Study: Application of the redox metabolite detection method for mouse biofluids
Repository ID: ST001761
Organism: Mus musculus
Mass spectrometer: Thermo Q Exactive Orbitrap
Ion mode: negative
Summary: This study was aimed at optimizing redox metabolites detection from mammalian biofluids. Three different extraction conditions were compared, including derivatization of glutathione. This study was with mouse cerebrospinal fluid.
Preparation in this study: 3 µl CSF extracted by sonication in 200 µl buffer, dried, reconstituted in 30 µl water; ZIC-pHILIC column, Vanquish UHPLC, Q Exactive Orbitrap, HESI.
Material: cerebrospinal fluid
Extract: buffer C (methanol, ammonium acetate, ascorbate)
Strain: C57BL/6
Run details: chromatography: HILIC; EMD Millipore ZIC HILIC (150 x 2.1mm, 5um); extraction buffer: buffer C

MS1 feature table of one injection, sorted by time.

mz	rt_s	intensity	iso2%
408.060	506	7.2e4	-
246.026	507	2.5e5	-
305.052	507	1.0e5	-
380.065	507	9.9e4	-
136.004	507	8.4e4	-
244.047	507	5.2e4	-
332.063	507	5.1e4	-
172.143	507	3.7e4	-
300.036	507	3.5e4	-
278.015	507	3.5e4	-
166.023	507	3.3e4	-
157.051	507	3.0e4	-
459.328	507	2.7e4	-
262.153	507	2.6e4	-
269.213	507	2.5e4	-
198.955	507	2.3e4	-
387.067	508	7.2e4	64
196.023	508	5.2e4	-
414.078	508	3.5e4	-
94.993	508	3.4e4	-
116.080	508	3.1e4	-
136.975	508	2.6e4	-
111.045	508	2.4e4	-
322.079	508	2.3e4	-
200.174	510	5.3e4	-
155.108	510	5.0e4	-
171.067	510	4.3e4	-
158.046	510	2.7e4	-
357.076	510	2.6e4	-
131.072	510	2.5e4	-
318.096	510	2.3e4	-
213.144	510	2.3e4	-
328.049	510	2.2e4	-
292.068	511	1.2e5	-
366.069	511	1.0e5	-
96.978	511	9.6e4	-
103.999	511	5.1e4	-
103.040	511	3.9e4	-
239.141	511	2.9e4	-
305.026	511	2.3e4	-
231.051	512	3.4e4	-
258.062	513	2.3e5	-
114.020	513	2.2e5	-
172.958	513	1.5e5	-
332.063	513	7.6e4	-
330.048	513	7.2e4	-
380.064	513	6.6e4	-
232.925	513	4.9e4	-
362.055	513	4.8e4	-
136.863	513	3.6e4	-
166.041	513	3.1e4	-
173.082	513	2.9e4	-
142.015	513	2.8e4	-
153.093	513	2.7e4	-
223.135	513	2.6e4	-
272.944	513	2.5e4	-
159.030	513	2.4e4	-
281.016	513	2.2e4	-
348.058	514	2.0e5	-
235.171	514	8.7e4	-
182.965	514	4.3e4	-
100.004	514	3.3e4	-
122.968	514	3.1e4	-
124.988	514	3.0e4	-
315.035	514	2.4e4	-
249.171	514	2.3e4	-
223.034	514	2.2e4	-
290.089	514	2.2e4	-
168.082	516	1.2e5	-
229.997	516	5.9e4	-
99.045	516	3.9e4	-
185.119	516	3.5e4	-
229.001	516	3.4e4	-
169.124	516	3.1e4	-
373.061	516	2.8e4	-
149.098	516	2.8e4	-
389.102	516	2.2e4	-
393.080	517	3.5e4	-
141.031	517	2.0e5	-
145.008	517	5.3e4	-
353.038	517	2.6e4	-
213.144	517	2.6e4	-
280.237	517	2.3e4	-
199.135	517	2.2e4	-
348.075	518	3.8e4	-
231.063	519	2.3e5	-
307.049	519	2.1e5	-
228.000	519	2.0e5	-
363.039	519	1.9e5	-
334.047	519	1.6e5	-
279.053	519	1.5e5	-
304.068	519	1.5e5	-
274.057	519	1.5e5	-
302.053	519	1.4e5	-
143.035	519	1.3e5	-
123.902	519	1.3e5	-
90.972	519	1.2e5	-
327.058	519	1.1e5	-
380.064	519	1.0e5	-
332.063	519	1.0e5	27
291.084	519	9.5e4	-
351.075	519	8.7e4	-
309.064	519	8.5e4	-
234.063	519	8.3e4	-
362.055	519	8.2e4	-
337.059	519	6.6e4	-
330.047	519	5.8e4	-
381.049	519	5.8e4	-
306.052	519	5.4e4	-
362.042	519	5.4e4	-
294.994	519	5.0e4	-
277.057	519	4.5e4	-
112.012	519	4.3e4	-
220.148	519	4.2e4	-
149.010	519	4.1e4	-
168.013	519	4.0e4	-
228.052	519	3.7e4	-
345.028	519	3.5e4	-
379.034	519	3.2e4	-
352.070	519	3.2e4	-
230.031	519	3.0e4	-
336.094	519	3.0e4	-
300.037	519	3.0e4	-
306.986	519	2.8e4	-
394.082	519	2.8e4	-
255.063	519	2.7e4	-
378.050	519	2.6e4	-
294.181	519	2.5e4	-
270.947	519	2.4e4	-
266.152	519	2.3e4	-
350.079	519	2.3e4	-
212.076	519	2.2e4	-
323.080	520	9.5e4	-
380.049	520	3.6e4	-
364.071	520	3.2e4	-
290.100	520	2.5e4	-
356.056	520	2.4e4	-
215.033	520	2.5e5	-
217.030	520	9.1e4	-
397.081	520	5.3e4	-
118.015	520	5.3e4	-
154.948	520	4.1e4	-
127.077	520	3.8e4	-
140.036	520	3.2e4	-
122.033	520	3.1e4	-
330.082	520	3.0e4	-
123.020	520	2.8e4	-
259.046	520	2.7e4	-
234.159	520	2.7e4	-
423.091	520	2.3e4	-
335.063	520	2.2e4	-
367.107	521	7.8e4	-
347.027	522	1.9e5	-
152.981	522	7.5e4	-
236.005	522	6.9e4	-
378.074	522	6.7e4	-
353.074	522	6.3e4	-
125.025	522	4.6e4	-
435.079	522	4.1e4	-
294.084	522	3.4e4	-
224.084	522	3.2e4	-
133.041	522	3.1e4	-
144.002	522	3.0e4	-
378.086	522	2.9e4	-
380.075	522	2.9e4	-
277.145	522	2.9e4	-
162.013	522	2.8e4	-
96.009	522	2.7e4	-
105.056	522	2.5e4	-
221.055	522	2.3e4	-
401.058	523	1.2e5	-
352.095	523	7.6e4	-
311.063	523	3.9e4	-
631.179	523	2.6e4	-
357.069	523	1.3e5	21
187.023	523	7.8e4	-
461.132	523	7.8e4	-
283.031	523	6.9e4	-
165.048	523	5.0e4	-
139.052	523	4.4e4	-
405.030	523	4.2e4	-
227.072	523	4.2e4	-
93.019	523	3.8e4	-
169.124	523	3.7e4	-
282.034	523	3.3e4	-
216.016	523	3.2e4	-
349.079	523	3.1e4	-
164.057	523	2.7e4	-
165.997	523	2.5e4	-
366.110	523	2.5e4	-
317.050	523	2.5e4	-
375.079	523	2.5e4	-
124.041	523	2.4e4	-
247.047	523	2.2e4	-
308.063	524	3.1e4	-
179.057	525	2.4e5	-
195.051	525	2.1e5	-
123.062	525	8.7e4	-
263.089	525	8.2e4	-
182.010	525	6.2e4	-
168.054	525	4.3e4	-
146.025	525	4.2e4	-
213.002	525	4.1e4	-
93.002	525	3.7e4	-
153.017	525	3.5e4	-
293.040	525	3.5e4	-
183.103	525	3.2e4	-
387.020	525	2.9e4	-
361.040	525	2.8e4	-
149.046	525	2.8e4	-
221.183	525	2.7e4	-
114.937	525	2.6e4	-
483.114	525	2.6e4	-
299.045	525	2.5e4	-
193.036	525	2.3e4	-
363.039	526	1.5e5	-
333.047	526	1.4e5	-
339.075	526	1.3e5	-
166.055	526	1.2e5	-
364.058	526	8.9e4	-
169.062	526	8.0e4	-
408.061	526	7.1e4	-
380.065	526	7.1e4	-
269.015	526	5.8e4	-
271.058	526	5.0e4	-
134.048	526	4.9e4	-
343.030	526	4.8e4	-
382.081	526	3.9e4	-
141.017	526	3.8e4	-
145.124	526	3.6e4	-
338.079	526	3.5e4	-
203.020	526	3.5e4	-
232.925	526	3.1e4	-
275.041	526	3.1e4	-
188.021	526	3.1e4	-
116.080	526	3.0e4	-
74.994	526	2.7e4	-
233.031	526	2.6e4	-
194.083	526	2.5e4	-
293.052	526	2.5e4	-
402.062	526	2.3e4	-
313.005	526	2.2e4	-
332.063	527	1.3e5	-
258.063	527	1.1e5	-
334.048	527	9.2e4	-
274.057	527	8.5e4	-
343.043	528	2.6e5	11
154.063	528	1.7e5	-
302.053	528	1.4e5	-
130.999	528	7.3e4	-
615.184	528	7.1e4	-
151.052	528	5.5e4	-
137.036	528	5.5e4	-
362.043	528	4.3e4	-
379.051	528	4.2e4	-
371.085	528	3.7e4	-
362.055	528	3.6e4	-
166.023	528	3.1e4	-
86.033	528	2.7e4	-
111.045	528	2.7e4	-
318.095	528	2.5e4	-
272.945	528	2.5e4	-
165.031	528	2.3e4	-
319.049	529	8.7e4	-
265.057	529	2.2e4	-
363.075	529	2.0e5	-
428.096	529	9.9e4	-
395.022	529	7.8e4	-
371.024	529	7.1e4	-
133.087	529	6.7e4	-
102.028	529	5.6e4	-
120.039	529	4.7e4	-
173.082	529	3.5e4	-
154.088	529	3.4e4	-
223.134	529	2.9e4	-
388.026	529	2.6e4	-
356.977	529	2.5e4	-
306.986	529	2.5e4	-
423.041	529	2.2e4	-
637.166	530	4.2e4	-
616.187	530	2.3e4	-
369.058	531	1.6e5	-
327.034	531	8.9e4	-
587.050	531	7.6e4	-
361.101	531	6.1e4	-
362.078	531	5.3e4	-
294.180	531	2.7e4	-
388.051	531	2.7e4	-
262.154	531	2.6e4	-
389.053	531	2.6e4	-
391.011	531	2.4e4	-
389.035	532	1.7e5	-
151.041	532	1.7e5	-
363.056	532	8.0e4	-
298.047	532	4.4e4	-
265.021	532	3.0e4	-
317.033	532	2.7e4	-
409.009	532	2.7e4	-
356.111	532	2.5e4	-
102.020	534	1.9e5	-
261.150	534	1.4e5	-
223.029	534	1.3e5	-
278.003	534	5.1e4	-
361.023	534	4.5e4	-
406.045	534	4.5e4	-
235.122	534	4.3e4	-
293.040	534	4.2e4	-
551.071	534	3.8e4	-
334.048	535	3.6e4	-
346.048	535	2.8e4	-
335.044	535	2.6e5	-
347.044	535	2.4e5	57
363.039	535	2.0e5	-
116.983	535	1.9e5	-
95.980	535	1.9e5	-
390.050	535	1.9e5	-
357.028	535	1.7e5	-
570.048	535	1.7e5	-
278.999	535	1.7e5	-
157.015	535	1.3e5	-
394.053	535	1.1e5	-
407.046	535	7.9e4	84
453.017	535	7.7e4	-
390.038	535	7.1e4	-
387.068	535	7.1e4	-
269.213	535	6.8e4	-
262.057	535	6.7e4	-
309.175	535	6.3e4	-
502.221	535	6.2e4	-
359.063	536	4.1e4	-
442.185	536	2.9e4	-
373.029	537	1.9e5	-
534.079	537	8.1e4	-
280.068	537	7.6e4	-
72.993	538	1.6e5	-
587.029	538	1.4e5	-
536.080	538	1.1e5	-
579.040	538	1.1e5	-
371.067	538	1.1e5	-
319.080	538	9.3e4	-
433.007	538	9.0e4	-
359.067	539	5.2e4	-
351.080	541	6.2e4	-
473.186	541	4.0e4	-
241.217	541	1.9e5	-
375.015	541	1.9e5	-
279.233	541	1.7e5	-
550.062	541	1.6e5	-
488.205	541	1.6e5	-
419.010	541	1.6e5	-
335.043	542	6.9e4	-
436.025	542	3.8e4	-
542.065	542	2.4e4	-
392.053	543	2.3e5	-
441.181	543	2.3e5	-
392.065	543	2.1e5	-
394.018	543	2.1e5	-
469.212	543	1.8e5	-
339.201	543	1.8e5	-
613.015	543	1.7e5	-
306.986	543	1.7e5	-
557.059	544	5.7e4	-
374.054	544	2.5e5	-
386.066	544	1.9e5	-
293.179	544	1.7e5	-
543.061	544	1.7e5	-
330.980	544	1.7e5	-
261.150	546	2.2e5	-
339.201	547	2.3e5	-
291.085	547	1.7e5	-
452.981	548	3.7e4	-
351.087	548	3.4e4	-
363.039	550	2.0e5	-
409.044	550	1.1e5	-
427.055	550	4.6e4	-
431.096	550	3.4e4	-
306.986	550	3.3e4	-
379.034	550	2.4e4	-
392.066	550	2.6e5	-
339.059	550	2.4e5	-
532.063	550	2.0e5	-
320.063	550	1.9e5	-
390.050	550	1.9e5	-
566.042	550	1.6e5	-
520.037	551	2.6e4	-
551.056	551	2.2e4	-
300.040	551	2.6e5	-
369.058	551	1.8e5	-
382.064	551	1.8e5	-
253.218	554	2.4e5	-
265.148	556	2.5e5	-
291.084	556	2.2e5	-
233.155	556	1.9e5	-
241.218	556	1.7e5	-
381.026	556	1.6e5	-
282.253	556	1.5e5	-
392.053	557	2.3e5	-
532.063	557	3.2e4	-
381.049	557	2.5e4	-
130.023	557	2.6e5	-
